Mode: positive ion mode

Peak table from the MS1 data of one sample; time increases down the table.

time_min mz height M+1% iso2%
4.96 283.947 8.0e1 - -
4.96 269.938 6.2e1 - -
4.96 1181.307 4.6e1 67 -
4.98 827.330 5.6e1 - -
4.98 637.297 5.2e1 - -
4.99 898.370 2.4e2 51 -
4.99 287.055 2.2e2 - -
4.99 560.168 9.5e1 48 -
4.99 147.938 7.7e1 - -
4.99 450.108 6.6e1 33 -
5.00 528.272 7.9e1 - -
5.00 530.253 7.8e1 - -
5.00 477.639 7.5e1 48 -
5.00 448.238 7.4e1 - -
5.00 543.209 6.6e1 - -
5.00 476.135 6.1e1 58 -
5.00 193.051 5.6e1 - -
5.00 341.143 4.9e1 - -
5.01 469.131 1.3e2 - -
5.01 448.245 9.3e1 - -
5.01 561.213 8.8e1 - -
5.01 543.198 7.0e1 - -
5.02 485.121 6.6e1 - -
5.02 595.165 6.2e1 - -
5.03 563.074 1.0e2 - -
5.04 355.116 1.4e2 - -
5.04 436.216 5.7e1 - -
5.05 475.121 1.1e2 - -
5.05 809.296 5.7e1 - -
5.06 515.070 2.4e2 - -
5.06 476.040 1.7e2 - -
5.06 517.069 1.3e2 - -
5.06 414.019 4.7e1 - -
5.07 176.111 2.0e2 14 -
5.07 141.959 7.4e1 - -
5.07 391.076 6.3e1 - -
5.07 335.159 6.2e1 - -
5.08 182.082 1.2e2 - -
5.10 898.378 8.6e1 - -
5.11 801.226 1.1e2 - -
5.11 141.961 8.2e1 - -
5.11 423.209 6.0e1 - -
5.12 393.071 6.1e1 - -
5.13 595.170 5.5e1 - -
5.14 149.935 6.4e1 - -
5.15 125.967 6.3e1 - -
5.15 500.212 5.5e1 39 -
5.16 651.272 1.9e2 33 -
5.16 512.203 5.4e1 - -
5.18 292.014 7.9e1 - -
5.18 250.987 7.1e1 - -
5.18 186.972 1.0e2 - -
5.18 1146.423 8.4e1 61 -
5.18 589.273 6.9e1 - -
5.18 777.374 5.3e1 55 -
5.18 825.322 4.7e1 - -
5.20 428.216 5.6e1 - -
5.20 467.110 5.5e1 - -
5.21 139.989 6.2e1 - -
5.22 147.936 7.4e1 - -
5.22 433.117 6.2e1 - -
5.22 603.287 4.5e1 - -
5.23 617.265 8.4e1 - -
5.23 186.975 8.3e1 - -
5.23 520.031 5.7e1 - -
5.25 339.073 1.4e2 - -
5.25 501.143 7.6e1 - -
5.25 639.100 6.9e1 - -
5.25 385.130 5.8e1 - -
5.25 537.116 4.8e1 - -
5.26 487.126 2.3e2 43 -
5.26 496.134 7.2e1 - -
5.26 559.152 5.0e1 - -
5.27 158.963 1.2e2 11 -
5.27 783.312 6.7e1 56 -
5.28 601.267 5.8e1 - -
5.28 799.320 5.4e1 - -
5.28 231.053 4.8e1 - -
5.29 427.056 1.6e2 - -
5.29 429.050 8.3e1 - -
5.29 178.992 5.2e1 - -
5.29 127.040 4.9e1 - -
5.29 823.347 1.7e2 36 -
5.29 388.160 1.4e2 26 -
5.29 700.277 1.3e2 41 -
5.29 840.343 9.5e1 - -
5.29 633.260 4.6e1 - -
5.30 839.342 1.8e2 48 -
5.30 665.288 1.7e2 39 -
5.33 734.304 7.5e1 62 -
5.34 154.968 8.0e1 19 -
5.35 139.987 5.3e1 - -
5.35 357.048 5.7e1 - -
5.36 465.102 1.4e2 23 -
5.37 207.066 1.2e2 - -
5.37 592.185 6.6e1 - -
5.38 159.067 1.1e2 - -
5.38 443.050 7.6e1 - -
5.38 631.144 5.8e1 - -
5.38 477.638 5.6e1 - -
5.39 736.314 1.8e2 45 15
5.39 140.995 9.5e1 - -
5.39 544.270 8.6e1 - -
5.39 114.961 5.1e1 - -
5.40 692.320 1.5e2 - -
5.40 868.354 5.3e1 77 -
5.42 175.149 8.6e1 - -
5.45 182.964 6.1e1 - -
5.46 225.149 6.6e1 - -
5.46 651.260 5.6e1 - -
5.46 681.262 5.6e1 - -
5.46 207.139 9.6e1 - -
5.46 141.960 7.4e1 - -
5.48 287.056 1.9e2 - -
5.48 433.114 9.8e1 - -
5.48 432.108 9.4e1 - -
5.48 335.160 8.5e1 - -
5.48 182.084 7.2e1 - -
5.48 139.990 6.6e1 - -
5.49 145.956 1.1e2 - -
5.51 130.066 1.7e2 - -
5.51 307.094 1.5e2 27 -
5.51 460.980 9.5e1 - -
5.51 1182.272 6.8e1 - -
5.52 390.604 1.3e2 44 -
5.52 381.029 7.9e1 - -
5.52 146.065 7.7e1 - -
5.52 750.256 7.2e1 - -
5.52 760.268 6.1e1 - -
5.52 752.261 5.4e1 - -
5.52 462.983 5.0e1 - -
5.52 718.266 4.9e1 - -
5.52 1184.283 4.7e1 - -
5.53 736.278 1.8e2 65 48
5.53 744.285 1.8e2 47 -
5.53 754.288 1.8e2 33 24
5.53 770.288 7.5e1 - -
5.53 388.604 6.6e1 - -
5.54 317.068 1.5e2 - -
5.54 463.122 8.1e1 - -
5.54 209.154 6.1e1 - -
5.54 814.209 4.5e1 - -
5.55 513.137 4.8e1 - -
5.56 186.983 7.0e1 - -
5.56 140.995 8.3e1 - -
5.57 137.966 7.2e1 - -
5.57 177.058 4.7e1 - -
5.58 633.262 1.1e2 - -
5.60 147.936 6.9e1 - -
5.62 731.373 6.7e1 - -
5.62 149.934 6.4e1 - -
5.63 224.109 1.6e2 - -
5.63 204.126 1.3e2 - -
5.63 304.054 1.2e2 - -
5.64 601.271 2.3e2 45 -
5.64 203.129 2.2e2 - -
5.64 306.053 5.1e1 - -
5.64 138.129 5.0e1 - -
5.65 471.144 4.8e1 - -
5.66 373.041 5.4e1 - -
5.66 912.386 5.4e1 - -
5.66 186.957 4.8e1 - -
5.66 659.208 4.8e1 - -
5.67 637.290 1.1e2 34 -
5.67 621.296 9.7e1 - -
5.67 482.228 7.3e1 - -
5.67 587.286 5.8e1 - -
5.67 481.224 5.1e1 - -
5.68 526.221 1.9e2 - -
5.68 633.260 1.7e2 40 25
5.68 697.280 1.2e2 - -
5.68 592.179 6.2e1 - -
5.69 615.172 1.4e2 - -
5.69 443.050 8.1e1 - -
5.69 351.111 7.7e1 - -
5.69 631.155 6.8e1 - -
5.71 209.153 1.3e2 - -
5.72 809.334 1.8e2 51 -
5.72 647.275 4.7e1 - -
5.72 747.328 4.7e1 - -
5.75 133.976 5.5e1 - -
5.78 322.996 4.7e1 - -
5.78 439.198 2.0e2 29 -
5.78 513.131 1.4e2 - -
5.78 768.309 4.6e1 - -
5.79 726.378 6.9e1 - -
5.79 551.135 6.3e1 - -
5.80 171.150 8.7e1 - -
5.81 681.281 5.2e1 - -
5.82 128.054 7.5e1 - -
5.83 515.143 8.2e1 - -
5.83 161.097 5.9e1 - -
5.84 241.198 7.6e1 - -
5.84 459.224 1.3e2 27 -
5.84 679.273 1.1e2 - -
5.84 112.017 7.1e1 - -
5.85 585.273 1.5e2 - -
5.85 540.202 5.6e1 - -
5.86 828.212 1.3e2 66 -
5.86 663.268 1.1e2 50 -
5.86 786.289 5.6e1 - -
5.86 601.260 5.0e1 - -
5.87 792.237 1.5e2 60 50
5.87 398.611 1.5e2 - -
5.87 864.199 1.2e2 - -
5.87 718.269 1.1e2 - -
5.87 863.196 1.0e2 - -
5.87 769.777 8.6e1 - -
5.87 826.234 7.6e1 75 -
5.87 777.313 7.4e1 - -
5.87 860.205 5.8e1 - -
5.87 723.297 5.4e1 - -
5.87 825.222 4.9e1 - -
5.87 880.217 4.7e1 - -
5.88 762.768 1.9e2 - -
5.88 770.292 1.9e2 - -
5.88 1524.530 1.1e2 - -
5.88 753.312 1.1e2 - -
5.88 861.197 9.8e1 - -
5.88 842.222 8.6e1 - -
5.88 1130.916 8.5e1 113 -
5.88 760.771 8.5e1 111 -
5.88 393.113 8.3e1 61 -
5.88 789.232 7.9e1 - -
5.88 1868.745 7.6e1 - -
5.88 1868.230 7.1e1 - -
5.88 1521.553 7.0e1 - -
5.88 858.194 7.0e1 - -
5.88 761.766 6.5e1 - -
5.88 1502.579 6.4e1 - -
5.88 827.223 6.0e1 - -
5.88 1499.078 6.0e1 270 -
5.88 1134.933 5.9e1 - -
5.88 878.240 5.3e1 - -
5.88 791.730 5.0e1 - -
5.89 784.297 2.4e2 42 27
5.89 740.669 2.1e2 - -
5.89 1470.610 1.9e2 - -
5.89 647.275 1.8e2 34 22
5.89 737.711 1.8e2 - -
5.89 838.242 1.8e2 49 66
5.89 1525.548 1.7e2 105 -
5.89 742.319 1.3e2 59 -
5.89 1503.610 1.1e2 84 51
5.89 762.267 1.0e2 - -
5.89 831.229 9.8e1 - -
5.89 771.276 9.3e1 - -
5.89 719.267 8.9e1 - -
5.89 1477.636 8.3e1 - -
5.89 827.212 7.5e1 - -
5.89 1509.585 6.2e1 93 64
5.89 866.197 5.7e1 - -
5.89 1564.535 5.0e1 - -
5.89 771.760 4.9e1 - -
5.89 395.609 2.2e2 54 -
5.89 702.272 1.7e2 50 -
5.89 862.202 1.2e2 - -
5.89 830.219 9.4e1 - -
5.89 1497.558 8.7e1 103 -
5.89 791.239 8.3e1 - -
5.89 772.274 7.7e1 - -
5.89 844.219 7.3e1 67 -
5.89 794.232 6.5e1 - -
5.89 542.249 6.4e1 - -
5.89 730.273 5.9e1 67 -
5.89 1485.085 5.1e1 156 -
5.89 524.214 4.8e1 - -
5.89 700.259 4.7e1 - -
5.89 1468.578 4.6e1 - -
5.90 722.298 1.4e2 - -
5.90 756.297 1.1e2 - -
5.90 785.296 1.1e2 58 -
5.90 754.297 1.1e2 - -
5.90 395.108 1.1e2 - -
5.90 716.259 9.3e1 - -
5.90 1117.922 8.9e1 - -
5.90 399.111 7.2e1 - -
5.90 841.245 6.4e1 - -
5.90 747.756 6.1e1 - -
5.90 865.192 6.1e1 - -
5.90 835.237 5.9e1 - -
5.91 631.281 1.6e2 40 -
5.91 720.275 1.4e2 51 -
5.91 760.302 1.2e2 - -
5.91 750.763 1.2e2 35 -
5.91 382.606 9.6e1 - -
5.91 177.056 8.5e1 - -
5.91 748.772 8.0e1 - -
5.91 663.276 7.7e1 - -
5.91 832.214 6.8e1 70 -
5.92 381.608 1.9e2 40 -
5.92 619.277 1.8e2 - -
5.92 500.242 1.4e2 42 -
5.92 728.279 1.3e2 - -
5.92 836.229 5.5e1 - -
5.92 1463.603 5.5e1 - -
5.92 912.380 5.0e1 - -
5.93 573.279 1.0e2 - -
5.94 617.265 5.7e1 - -
5.96 534.045 1.9e2 - -
5.96 536.042 1.2e2 - -
5.96 459.131 8.8e1 - -
5.96 489.139 6.5e1 - -
5.96 343.119 4.6e1 - -
5.97 337.108 1.6e2 23 -
5.97 545.062 1.4e2 - -
5.97 475.116 1.1e2 - -
5.97 488.138 5.8e1 - -
5.98 586.087 7.7e1 - -
5.99 693.279 1.2e2 - -
6.00 140.997 7.5e1 - -
6.00 609.188 6.7e1 - -
6.00 182.963 5.7e1 - -
6.00 695.265 5.0e1 - -
6.00 633.259 1.1e2 51 -
6.01 625.204 4.5e1 85 -
6.04 513.132 6.1e1 - -
6.05 178.994 5.9e1 - -
6.05 275.117 5.9e1 - -
6.06 733.385 8.8e1 62 -
6.06 140.993 1.0e2 - -
6.06 186.981 7.5e1 - -
6.06 664.267 4.8e1 - -
6.07 142.990 4.8e1 - -
6.08 679.268 5.3e1 - -
6.11 519.193 6.6e1 - -
6.11 149.024 4.9e1 - -
6.11 202.128 4.7e1 - -
6.11 665.285 9.1e1 47 -
6.14 147.937 7.4e1 - -
6.14 141.958 7.1e1 - -
6.14 575.178 6.6e1 - -
6.14 114.960 4.6e1 - -
6.17 600.274 6.7e1 - -
6.17 601.273 5.3e1 - -
6.17 433.111 5.2e1 - -
6.20 182.965 5.8e1 - -
6.22 207.066 9.0e1 - -
6.22 753.326 8.4e1 - -
6.22 125.966 7.1e1 - -
6.22 764.309 6.1e1 - -
6.22 404.619 6.0e1 - -
6.22 782.320 4.6e1 - -
6.23 748.315 1.9e2 - -
6.23 403.619 1.3e2 42 -
6.23 558.281 1.3e2 - -
6.23 545.265 1.1e2 - -
6.23 663.277 7.9e1 - -
6.23 734.295 5.8e1 - -
6.23 766.323 5.1e1 - -
6.24 140.997 9.1e1 - -
6.25 342.263 2.3e2 25 -
6.25 630.283 9.0e1 - -
6.26 186.984 6.7e1 - -
6.27 599.132 1.7e2 - -
6.27 617.299 1.3e2 45 -
6.27 140.954 1.0e2 - -
6.27 718.301 9.0e1 - -
6.27 601.139 8.2e1 - -
6.28 709.275 4.7e1 - -
6.28 678.289 1.1e2 - -
6.28 538.221 8.6e1 45 -
6.28 680.303 5.9e1 - -
6.29 661.288 2.0e2 38 -
6.31 161.094 5.8e1 - -
6.31 231.976 4.8e1 - -
6.32 191.142 1.2e2 - -
6.32 728.264 8.4e1 - -
6.32 601.125 7.8e1 - -
6.32 704.282 6.9e1 65 -
6.32 696.304 6.5e1 - -
6.32 163.113 6.0e1 - -
6.32 600.133 5.6e1 - -
6.32 421.186 5.1e1 - -
6.32 410.994 4.9e1 - -
6.32 565.182 4.7e1 - -
6.32 142.991 4.6e1 - -
6.32 189.093 4.5e1 - -
6.33 525.199 2.2e2 - -
6.33 712.289 2.1e2 44 -
6.33 177.055 1.2e2 17 9
6.33 373.608 1.1e2 46 -
6.33 408.992 9.4e1 - -
6.33 374.608 6.1e1 52 -
6.33 706.294 5.8e1 - -
6.33 498.257 7.4e1 - -
6.34 665.283 7.2e1 - -
6.35 677.285 2.2e2 29 -
6.35 725.269 1.0e2 - -
6.35 649.286 6.4e1 - -
6.35 178.992 5.6e1 - -
6.36 146.065 6.6e1 - -
6.37 186.979 9.0e1 - -
6.39 269.138 7.2e1 - -
6.39 735.296 1.6e2 71 -
6.40 603.152 9.0e1 - -
6.40 211.169 7.6e1 - -
6.41 601.145 2.0e2 29 43
6.44 147.935 8.0e1 - -
6.45 186.982 6.0e1 - -
